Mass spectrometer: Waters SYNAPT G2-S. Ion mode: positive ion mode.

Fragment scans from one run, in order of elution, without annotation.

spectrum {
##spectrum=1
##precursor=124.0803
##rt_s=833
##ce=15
No.|m/z|Relative [%]
1|90.339|100
2|124.078|82
}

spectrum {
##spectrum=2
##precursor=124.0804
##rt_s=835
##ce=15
No.|m/z|Relative [%]
1|66.025|52
2|74.033|54
3|74.873|52
4|78.990|66
5|90.870|51
6|92.980|100
7|99.985|74
8|108.055|72
9|122.090|57
10|124.083|94
}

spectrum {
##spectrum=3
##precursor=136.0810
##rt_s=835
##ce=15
No.|m/z|Relative [%]
1|79.046|53
2|96.071|23
3|105.051|21
4|110.064|88
5|122.079|42
6|123.012|100
7|136.084|36
}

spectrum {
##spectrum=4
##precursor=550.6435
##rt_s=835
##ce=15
No.|m/z|Relative [%]
1|80.904|1
2|165.067|3
3|227.198|4
4|240.102|2
5|273.004|2
6|286.246|1
7|298.346|10
8|361.936|3
9|535.287|2
10|550.643|100
}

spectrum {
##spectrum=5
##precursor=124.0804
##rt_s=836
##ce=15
No.|m/z|Relative [%]
1|79.096|100
2|110.064|85
3|124.080|65
}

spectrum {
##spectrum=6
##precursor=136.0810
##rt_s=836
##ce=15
No.|m/z|Relative [%]
1|97.068|25
2|98.063|100
3|112.078|53
4|121.072|65
}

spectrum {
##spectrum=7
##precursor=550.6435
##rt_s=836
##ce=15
No.|m/z|Relative [%]
1|138.098|1
2|296.336|3
3|298.343|8
4|376.048|2
5|486.437|1
6|495.284|1
7|496.598|2
8|503.212|3
9|504.312|2
10|550.644|100
}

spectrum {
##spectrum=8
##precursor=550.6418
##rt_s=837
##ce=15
No.|m/z|Relative [%]
1|67.048|2
2|163.985|2
3|183.062|2
4|269.096|2
5|278.253|1
6|298.348|7
7|447.991|5
8|495.343|2
9|524.361|2
10|550.643|100
}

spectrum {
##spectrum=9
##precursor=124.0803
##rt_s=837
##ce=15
No.|m/z|Relative [%]
1|83.051|26
2|84.074|49
3|85.068|35
4|97.069|15
5|124.082|100
}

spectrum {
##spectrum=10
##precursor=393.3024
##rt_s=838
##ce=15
No.|m/z|Relative [%]
1|81.060|26
2|107.045|17
3|134.055|20
4|161.030|11
5|164.103|12
6|183.115|10
7|199.164|8
8|226.988|9
9|323.086|12
10|393.299|100
}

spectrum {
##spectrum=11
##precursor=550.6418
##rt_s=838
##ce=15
No.|m/z|Relative [%]
1|117.048|2
2|167.834|2
3|218.007|2
4|248.730|2
5|288.271|2
6|298.346|5
7|298.356|3
8|299.259|3
9|428.663|3
10|550.643|100
}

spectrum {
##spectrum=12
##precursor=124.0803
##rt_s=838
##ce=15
No.|m/z|Relative [%]
1|106.022|100
2|124.080|48
}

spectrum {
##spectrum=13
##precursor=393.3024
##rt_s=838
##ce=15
No.|m/z|Relative [%]
1|81.063|7
2|88.067|9
3|148.109|11
4|203.122|7
5|223.200|14
6|269.226|7
7|281.168|8
8|309.150|11
9|377.106|11
10|393.302|100
}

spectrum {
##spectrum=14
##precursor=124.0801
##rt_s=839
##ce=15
No.|m/z|Relative [%]
1|86.090|100
2|87.417|62
3|94.196|77
4|95.052|69
}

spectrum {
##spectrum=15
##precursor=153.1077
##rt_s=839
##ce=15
No.|m/z|Relative [%]
1|95.053|18
2|98.951|16
3|112.082|30
4|114.144|27
5|125.073|13
6|129.065|20
7|153.109|100
}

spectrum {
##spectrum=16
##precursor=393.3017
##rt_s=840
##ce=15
No.|m/z|Relative [%]
1|139.053|8
2|143.011|14
3|146.066|9
4|211.145|10
5|228.117|10
6|236.092|8
7|247.203|8
8|292.142|15
9|295.910|8
10|393.303|100
}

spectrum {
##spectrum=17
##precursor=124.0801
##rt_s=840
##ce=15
No.|m/z|Relative [%]
1|82.046|43
2|84.072|86
3|97.070|49
4|107.055|51
5|124.082|100
}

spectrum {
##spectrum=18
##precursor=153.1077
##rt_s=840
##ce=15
No.|m/z|Relative [%]
1|96.049|29
2|108.073|43
3|112.084|12
4|114.111|14
5|153.108|100
}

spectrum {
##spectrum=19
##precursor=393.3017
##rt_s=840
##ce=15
No.|m/z|Relative [%]
1|120.941|20
2|136.036|12
3|161.129|11
4|206.891|11
5|211.093|21
6|319.109|11
7|339.203|21
8|349.056|13
9|365.236|14
10|393.302|100
}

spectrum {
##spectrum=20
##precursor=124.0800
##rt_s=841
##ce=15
No.|m/z|Relative [%]
1|65.871|100
2|85.779|50
}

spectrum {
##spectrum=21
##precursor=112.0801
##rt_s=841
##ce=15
No.|m/z|Relative [%]
1|64.440|25
2|72.075|100
3|112.079|26
}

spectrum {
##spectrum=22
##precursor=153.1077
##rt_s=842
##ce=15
No.|m/z|Relative [%]
1|77.006|68
2|77.033|60
3|81.038|100
4|97.068|45
5|111.087|100
6|113.086|55
7|113.958|53
8|123.083|72
9|127.943|76
10|136.091|70
}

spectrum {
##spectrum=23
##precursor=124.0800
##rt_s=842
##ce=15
No.|m/z|Relative [%]
1|62.028|39
2|98.273|37
3|124.080|100
}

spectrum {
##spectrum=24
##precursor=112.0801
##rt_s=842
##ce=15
No.|m/z|Relative [%]
1|66.130|100
2|102.947|94
}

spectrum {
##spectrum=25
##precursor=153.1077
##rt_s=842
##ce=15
No.|m/z|Relative [%]
1|81.039|47
2|110.062|37
3|114.095|100
4|120.075|32
5|153.106|70
}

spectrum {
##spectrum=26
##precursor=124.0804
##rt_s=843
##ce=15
No.|m/z|Relative [%]
1|58.914|30
2|84.072|61
3|100.054|31
4|107.054|52
5|124.082|100
}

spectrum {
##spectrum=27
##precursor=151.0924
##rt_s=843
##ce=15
No.|m/z|Relative [%]
1|108.076|47
2|109.067|27
3|110.062|37
4|110.066|34
5|111.072|88
6|111.085|29
7|112.081|100
8|124.067|42
9|134.065|40
10|137.050|22
}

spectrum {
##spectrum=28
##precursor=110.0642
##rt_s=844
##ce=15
No.|m/z|Relative [%]
1|82.787|84
2|93.037|100
3|101.142|79
}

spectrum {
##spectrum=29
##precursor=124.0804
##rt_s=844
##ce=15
No.|m/z|Relative [%]
1|124.081|100
}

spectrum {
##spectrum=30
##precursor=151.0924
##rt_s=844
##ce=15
No.|m/z|Relative [%]
1|93.039|35
2|94.041|51
3|94.054|33
4|109.068|35
5|110.087|62
6|111.069|54
7|111.112|52
8|112.079|100
9|114.097|43
10|151.092|49
}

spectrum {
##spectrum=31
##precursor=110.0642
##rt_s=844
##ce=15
No.|m/z|Relative [%]
1|110.065|100
}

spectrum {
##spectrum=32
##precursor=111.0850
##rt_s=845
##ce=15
No.|m/z|Relative [%]
1|63.910|71
2|67.054|62
3|87.087|60
4|88.013|79
5|94.031|100
6|96.014|60
7|100.953|80
8|105.122|56
9|109.094|87
10|111.084|75
}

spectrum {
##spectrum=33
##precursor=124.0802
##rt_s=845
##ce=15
No.|m/z|Relative [%]
1|80.442|65
2|94.550|100
3|107.053|97
4|110.064|82
}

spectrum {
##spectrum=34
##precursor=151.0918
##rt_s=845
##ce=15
No.|m/z|Relative [%]
1|93.035|88
2|107.052|85
3|107.067|37
4|109.068|100
5|110.091|48
6|111.073|46
7|111.086|54
8|113.957|83
9|121.070|80
10|151.093|44
}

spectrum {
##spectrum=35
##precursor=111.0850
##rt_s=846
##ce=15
No.|m/z|Relative [%]
1|76.926|85
2|93.037|100
3|100.951|51
4|111.086|80
}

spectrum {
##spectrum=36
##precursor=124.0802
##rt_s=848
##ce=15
No.|m/z|Relative [%]
1|83.053|42
2|111.085|35
3|124.080|100
}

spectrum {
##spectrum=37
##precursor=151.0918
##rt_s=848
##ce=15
No.|m/z|Relative [%]
1|72.930|49
2|110.066|59
3|110.088|31
4|111.068|100
5|111.072|33
6|111.082|61
7|112.089|39
8|127.047|41
9|136.081|45
10|136.092|66
}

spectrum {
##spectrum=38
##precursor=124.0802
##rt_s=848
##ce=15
No.|m/z|Relative [%]
1|66.027|100
2|122.074|91
3|122.256|37
4|124.079|46
}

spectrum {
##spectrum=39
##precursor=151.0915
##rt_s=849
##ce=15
No.|m/z|Relative [%]
1|95.052|20
2|111.072|68
3|112.959|20
4|114.095|55
5|115.023|20
6|121.059|25
7|123.085|100
8|124.079|91
9|134.065|21
10|151.091|51
}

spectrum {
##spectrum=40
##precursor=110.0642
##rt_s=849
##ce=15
No.|m/z|Relative [%]
1|85.067|16
2|110.066|100
}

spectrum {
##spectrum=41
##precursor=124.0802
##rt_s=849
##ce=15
No.|m/z|Relative [%]
1|123.085|44
2|124.080|100
3|124.084|35
}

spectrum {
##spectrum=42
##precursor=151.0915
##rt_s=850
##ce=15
No.|m/z|Relative [%]
1|82.058|15
2|106.058|26
3|110.064|100
4|111.070|23
5|112.082|13
6|121.034|10
7|124.079|24
8|134.118|10
9|136.048|22
10|136.080|49
}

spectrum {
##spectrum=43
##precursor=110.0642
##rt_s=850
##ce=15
No.|m/z|Relative [%]
1|72.931|100
2|100.963|65
3|110.062|51
4|110.066|99
}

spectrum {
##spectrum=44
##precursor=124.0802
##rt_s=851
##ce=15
No.|m/z|Relative [%]
1|82.060|100
2|94.056|32
}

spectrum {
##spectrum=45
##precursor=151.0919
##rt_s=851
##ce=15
No.|m/z|Relative [%]
1|70.058|76
2|95.053|60
3|96.061|45
4|101.030|27
5|110.063|46
6|110.068|44
7|111.068|17
8|111.075|100
9|126.094|31
10|138.096|26
}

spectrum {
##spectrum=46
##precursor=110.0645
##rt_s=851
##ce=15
No.|m/z|Relative [%]
1|59.221|54
2|70.059|54
3|94.060|93
4|110.062|100
}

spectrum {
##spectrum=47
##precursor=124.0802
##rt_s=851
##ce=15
No.|m/z|Relative [%]
1|77.031|78
2|86.087|100
3|124.079|70
}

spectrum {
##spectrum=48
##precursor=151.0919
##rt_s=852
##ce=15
No.|m/z|Relative [%]
1|81.040|53
2|95.056|43
3|96.048|100
4|108.050|42
5|108.074|17
6|109.069|20
7|110.080|82
8|112.081|63
9|151.093|98
}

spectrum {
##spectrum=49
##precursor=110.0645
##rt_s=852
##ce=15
No.|m/z|Relative [%]
1|96.050|54
2|110.061|100
}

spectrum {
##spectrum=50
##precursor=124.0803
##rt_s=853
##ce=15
No.|m/z|Relative [%]
1|81.038|26
2|106.121|37
3|110.079|32
4|124.079|100
}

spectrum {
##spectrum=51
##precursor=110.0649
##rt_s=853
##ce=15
No.|m/z|Relative [%]
1|53.007|34
2|70.058|48
3|95.056|33
4|97.943|24
5|110.064|100
}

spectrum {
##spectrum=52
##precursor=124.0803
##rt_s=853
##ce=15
No.|m/z|Relative [%]
1|110.074|100
2|124.077|89
}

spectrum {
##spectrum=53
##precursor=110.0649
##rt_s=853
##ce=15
No.|m/z|Relative [%]
1|70.059|83
2|71.063|100
}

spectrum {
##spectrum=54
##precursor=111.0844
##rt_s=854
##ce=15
No.|m/z|Relative [%]
1|76.070|100
2|79.047|32
3|93.080|48
4|95.948|41
5|101.948|41
6|111.083|21
}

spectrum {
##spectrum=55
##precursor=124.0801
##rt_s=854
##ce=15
No.|m/z|Relative [%]
1|83.017|11
2|110.066|21
3|118.961|10
4|121.143|16
5|124.082|100
}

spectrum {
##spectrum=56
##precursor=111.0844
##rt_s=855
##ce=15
No.|m/z|Relative [%]
1|104.515|24
2|111.086|100
}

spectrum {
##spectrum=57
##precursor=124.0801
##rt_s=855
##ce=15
No.|m/z|Relative [%]
1|109.069|80
2|124.079|100
}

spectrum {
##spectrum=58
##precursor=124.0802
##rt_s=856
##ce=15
No.|m/z|Relative [%]
1|97.067|50
2|111.072|73
3|124.080|100
}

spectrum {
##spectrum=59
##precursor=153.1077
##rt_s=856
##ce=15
No.|m/z|Relative [%]
1|72.074|40
2|83.040|31
3|91.045|31
4|112.149|26
5|115.048|20
6|119.052|44
7|136.081|25
8|150.036|75
9|153.108|100
}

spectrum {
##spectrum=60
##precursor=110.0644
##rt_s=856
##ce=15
No.|m/z|Relative [%]
1|51.356|100
}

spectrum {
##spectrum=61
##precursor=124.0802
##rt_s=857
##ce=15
No.|m/z|Relative [%]
1|92.893|20
2|95.053|58
3|116.937|100
}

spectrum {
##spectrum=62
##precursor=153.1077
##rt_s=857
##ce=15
No.|m/z|Relative [%]
1|95.054|95
2|113.102|38
3|138.092|100
4|153.108|52
}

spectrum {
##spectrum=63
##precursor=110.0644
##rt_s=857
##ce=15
No.|m/z|Relative [%]
1|110.063|100
}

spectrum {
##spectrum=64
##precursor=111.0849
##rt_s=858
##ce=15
No.|m/z|Relative [%]
1|70.058|100
2|91.998|46
3|111.085|45
4|111.089|38
}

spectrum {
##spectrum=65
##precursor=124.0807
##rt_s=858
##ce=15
No.|m/z|Relative [%]
1|81.038|100
2|124.080|52
}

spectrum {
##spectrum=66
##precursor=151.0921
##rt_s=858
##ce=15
No.|m/z|Relative [%]
1|91.047|34
2|93.929|46
3|94.058|100
4|111.048|41
5|111.073|71
6|113.956|73
7|123.085|61
8|124.082|88
9|126.096|37
10|138.095|59
}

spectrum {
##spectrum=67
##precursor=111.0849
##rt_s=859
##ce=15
No.|m/z|Relative [%]
1|73.039|83
2|95.053|86
3|111.087|100
}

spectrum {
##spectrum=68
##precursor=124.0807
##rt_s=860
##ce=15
No.|m/z|Relative [%]
1|107.051|100
2|124.078|79
}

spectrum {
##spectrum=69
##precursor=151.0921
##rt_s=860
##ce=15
No.|m/z|Relative [%]
1|107.055|72
2|108.076|75
3|109.084|47
4|111.073|56
5|113.090|100
6|114.098|47
7|137.077|50
}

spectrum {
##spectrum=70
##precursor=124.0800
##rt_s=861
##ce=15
No.|m/z|Relative [%]
1|59.328|71
2|70.059|100
3|73.514|47
4|96.471|50
5|103.539|42
6|114.768|71
7|124.080|100
}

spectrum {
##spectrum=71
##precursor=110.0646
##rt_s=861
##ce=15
No.|m/z|Relative [%]
1|68.042|43
2|97.891|25
3|110.064|100
}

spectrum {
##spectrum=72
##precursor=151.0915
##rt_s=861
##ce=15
No.|m/z|Relative [%]
1|84.048|100
2|94.056|34
3|107.051|71
4|110.075|91
5|110.080|36
6|111.075|54
7|111.085|34
}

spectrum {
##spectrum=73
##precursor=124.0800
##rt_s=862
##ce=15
No.|m/z|Relative [%]
1|66.009|8
2|81.101|12
3|91.609|100
}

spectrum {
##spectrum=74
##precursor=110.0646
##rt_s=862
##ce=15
No.|m/z|Relative [%]
1|70.059|100
2|73.343|21
}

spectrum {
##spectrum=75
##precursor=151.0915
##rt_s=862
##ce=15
No.|m/z|Relative [%]
1|70.057|50
2|97.070|39
3|110.064|35
4|111.072|100
5|111.964|24
6|133.099|21
7|135.086|50
}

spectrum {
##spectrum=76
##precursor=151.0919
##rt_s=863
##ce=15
No.|m/z|Relative [%]
1|97.072|100
2|110.064|81
3|114.092|75
4|123.027|75
}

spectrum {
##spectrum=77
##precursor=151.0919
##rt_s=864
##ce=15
No.|m/z|Relative [%]
1|97.067|38
2|110.063|100
3|111.069|45
4|111.084|30
5|112.082|98
6|113.984|23
7|135.087|53
8|137.078|29
}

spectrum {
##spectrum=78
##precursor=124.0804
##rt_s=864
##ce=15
No.|m/z|Relative [%]
1|99.398|21
2|112.054|100
3|124.080|18
}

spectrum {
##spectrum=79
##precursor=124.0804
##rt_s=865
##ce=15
No.|m/z|Relative [%]
1|110.077|100
2|111.086|79
3|124.080|62
}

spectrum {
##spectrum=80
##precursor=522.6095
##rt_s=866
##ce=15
No.|m/z|Relative [%]
1|183.033|2
2|184.888|2
3|227.196|6
4|242.816|2
5|270.311|3
6|283.270|3
7|298.343|3
8|433.889|2
9|471.477|2
10|522.610|100
}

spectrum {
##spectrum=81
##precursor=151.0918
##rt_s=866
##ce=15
No.|m/z|Relative [%]
1|68.039|31
2|82.051|20
3|96.056|100
4|98.062|54
5|98.066|32
6|111.084|30
7|114.094|78
8|121.057|27
9|122.076|28
}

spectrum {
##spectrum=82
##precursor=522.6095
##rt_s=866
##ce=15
No.|m/z|Relative [%]
1|105.084|4
2|171.074|3
3|227.197|5
4|234.803|3
5|254.102|3
6|271.316|2
7|277.810|4
8|297.696|3
9|367.806|3
10|522.611|100
}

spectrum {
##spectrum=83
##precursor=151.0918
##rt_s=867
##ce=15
No.|m/z|Relative [%]
1|85.069|59
2|98.064|36
3|109.066|27
4|111.073|37
5|112.079|33
6|114.094|28
7|122.064|90
8|124.094|70
9|135.021|34
10|151.093|100
}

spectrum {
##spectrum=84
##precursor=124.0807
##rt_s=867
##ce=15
No.|m/z|Relative [%]
1|72.972|31
2|82.056|26
3|85.043|45
4|97.049|100
5|110.064|48
6|124.079|62
}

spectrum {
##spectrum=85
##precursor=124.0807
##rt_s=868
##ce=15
No.|m/z|Relative [%]
1|50.429|100
2|56.170|27
3|87.443|16
4|124.081|86
}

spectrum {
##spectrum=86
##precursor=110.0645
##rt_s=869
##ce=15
No.|m/z|Relative [%]
1|70.059|100
2|82.960|14
3|98.953|37
4|110.064|29
5|110.068|35
}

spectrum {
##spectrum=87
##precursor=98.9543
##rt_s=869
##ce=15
No.|m/z|Relative [%]
1|55.863|100
2|58.620|33
3|60.935|33
4|72.902|44
}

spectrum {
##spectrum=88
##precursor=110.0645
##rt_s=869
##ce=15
No.|m/z|Relative [%]
1|67.230|31
2|69.036|33
3|92.594|21
4|96.049|86
5|110.065|100
}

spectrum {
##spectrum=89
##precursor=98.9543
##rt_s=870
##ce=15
No.|m/z|Relative [%]
1|98.064|100
}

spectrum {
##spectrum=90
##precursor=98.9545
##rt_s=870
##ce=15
No.|m/z|Relative [%]
1|52.912|86
2|53.636|100
3|55.012|58
4|71.573|87
5|86.396|55
}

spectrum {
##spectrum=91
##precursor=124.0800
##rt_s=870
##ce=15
No.|m/z|Relative [%]
1|57.605|42
2|67.509|50
3|86.005|42
4|93.302|100
5|98.954|53
6|121.332|47
}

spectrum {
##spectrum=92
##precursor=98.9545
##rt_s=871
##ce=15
No.|m/z|Relative [%]
1|72.705|100
}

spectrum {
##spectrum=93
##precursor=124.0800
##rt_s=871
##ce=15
No.|m/z|Relative [%]
1|57.037|100
2|57.376|57
3|108.048|83
4|124.081|49
}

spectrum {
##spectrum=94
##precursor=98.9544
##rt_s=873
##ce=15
No.|m/z|Relative [%]
1|55.041|58
2|58.082|71
3|60.026|69
4|68.953|71
5|76.983|85
6|78.893|75
7|79.892|67
8|88.997|81
9|89.033|100
10|96.901|69
}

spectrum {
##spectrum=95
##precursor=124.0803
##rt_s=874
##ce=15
No.|m/z|Relative [%]
1|83.053|51
2|98.052|100
3|124.083|84
}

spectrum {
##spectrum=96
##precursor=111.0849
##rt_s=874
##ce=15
No.|m/z|Relative [%]
1|70.059|100
2|86.100|54
3|98.953|71
4|98.963|68
5|100.951|64
6|111.086|61
}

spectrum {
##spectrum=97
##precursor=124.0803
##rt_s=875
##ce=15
No.|m/z|Relative [%]
1|96.062|28
2|109.069|100
}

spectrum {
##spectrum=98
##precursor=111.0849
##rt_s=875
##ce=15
No.|m/z|Relative [%]
1|84.939|26
2|99.017|57
3|100.936|33
4|100.952|50
5|101.950|100
6|111.083|52
}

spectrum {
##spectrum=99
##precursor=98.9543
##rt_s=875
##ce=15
No.|m/z|Relative [%]
1|53.925|100
2|64.019|77
3|72.059|49
4|72.930|35
5|75.917|33
6|80.002|44
7|81.874|38
8|86.102|36
9|87.996|66
10|96.939|37
}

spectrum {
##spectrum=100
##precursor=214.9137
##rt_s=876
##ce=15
No.|m/z|Relative [%]
1|83.082|33
2|109.072|42
3|133.070|32
4|133.984|43
5|140.910|100
6|154.021|56
7|161.073|34
8|163.024|58
9|172.066|32
10|208.030|32
}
